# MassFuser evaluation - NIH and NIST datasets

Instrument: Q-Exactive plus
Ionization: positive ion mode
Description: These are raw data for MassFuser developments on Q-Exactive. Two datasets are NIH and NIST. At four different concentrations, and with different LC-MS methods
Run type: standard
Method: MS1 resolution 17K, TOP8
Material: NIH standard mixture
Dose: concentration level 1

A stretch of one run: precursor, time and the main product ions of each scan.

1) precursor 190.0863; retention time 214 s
large [50-100%]	190.0863
medium [10-50%]	167.9774
small [0-10%]	139.9822 / 116.9663 / 131.0491 / 149.9614 / 163.1113 / 105.0336 / 105.9630 / 152.0491 / 91.0541 / 90.9479 / 56.9653 / 166.9881 / 142.0281 / 121.9661 / 138.9867 / 166.9804 / 175.0624 / 147.0804 / 161.0550

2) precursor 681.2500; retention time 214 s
large [50-100%]	150.0915
medium [10-50%]	168.0340 / 196.0972
small [0-10%]	177.0549 / 136.0755 / 208.0293 / 371.0937 / 111.0804 / 165.0548 / 201.7787 / 262.7606 / 103.0110

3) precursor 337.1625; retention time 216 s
large [50-100%]	337.1625
medium [10-50%]	295.0569 / 296.0602
small [0-10%]	102.9415 / 149.0965 / 58.9872 / 51.0439

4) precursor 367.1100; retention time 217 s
large [50-100%]	339.1117 / 264.1568 / 321.1007
medium [10-50%]	265.1610 / 166.0840 / 348.1787 / 349.0947 / 303.0908 / 367.1075 / 59.0496
small [0-10%]	268.1142 / 340.1154 / 292.1526 / 322.1041 / 110.0578 / 304.1883 / 349.1841 / 339.1532 / 246.1449 / 250.1069 / 147.0441 / 327.0736 / 167.0877 / 90.9766 / 308.3596 / 174.9214

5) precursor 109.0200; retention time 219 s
large [50-100%]	87.0041 / 86.0035
medium [10-50%]	95.0088 / 76.9984 / 96.0094
small [0-10%]	56.9653 / 77.9991 / 79.0214 / 72.9374 / 63.9980

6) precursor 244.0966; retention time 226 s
large [50-100%]	244.0966 / 206.0447
medium [10-50%]	180.9845
small [0-10%]	188.0342 / 84.9596 / 162.9736 / 207.0478 / 120.0447 / 220.9075

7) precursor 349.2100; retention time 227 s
large [50-100%]	281.1490
medium [10-50%]	349.2113 / 220.0968
small [0-10%]	282.1522 / 192.0892 / 280.1418 / 89.1074 / 206.1050 / 236.1143 / 95.0856 / 147.0438 / 72.0811 / 75.0264

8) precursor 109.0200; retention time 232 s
large [50-100%]	87.0041 / 86.0034
medium [10-50%]	95.0088 / 76.9984 / 96.0095
small [0-10%]	56.9652 / 77.9991 / 79.0216 / 72.9378

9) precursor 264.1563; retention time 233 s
large [50-100%]	264.1568 / 233.0445
medium [10-50%]	205.0496 / 166.0840 / 175.0390
small [0-10%]	110.0579 / 69.0338 / 218.0211 / 109.1011

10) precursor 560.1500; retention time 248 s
large [50-100%]	231.0653
medium [10-50%]	199.0751 / 355.0454 / 153.0182
small [0-10%]	232.0685 / 151.0392 / 299.0531

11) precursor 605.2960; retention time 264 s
large [50-100%]	605.2933
medium [10-50%]	325.1021 / 323.1449 / 121.0287
small [0-10%]	565.1091 / 151.0386 / 62.9822 / 202.9479 / 135.0806 / 311.3168 / 247.2843 / 289.8050 / 373.1635 / 271.0949 / 210.0080 / 236.1307 / 84.0043

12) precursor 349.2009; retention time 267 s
large [50-100%]	285.1846 / 349.1988 / 303.1942 / 151.1118 / 257.1895 / 289.1795
medium [10-50%]	161.0966 / 267.1747 / 163.0394 / 133.1008 / 331.1887 / 107.0856 / 95.0855 / 109.1012 / 243.1743 / 291.1591 / 163.0752 / 239.1804 / 225.1637 / 121.1010 / 313.1781 / 308.0601 / 123.1169 / 307.0566 / 119.0855 / 147.0806 / 159.1167 / 93.0702
small [0-10%]	149.0964 / 105.0702 / 229.1954 / 245.1525 / 137.0959 / 147.0443 / 153.0909 / 147.1171
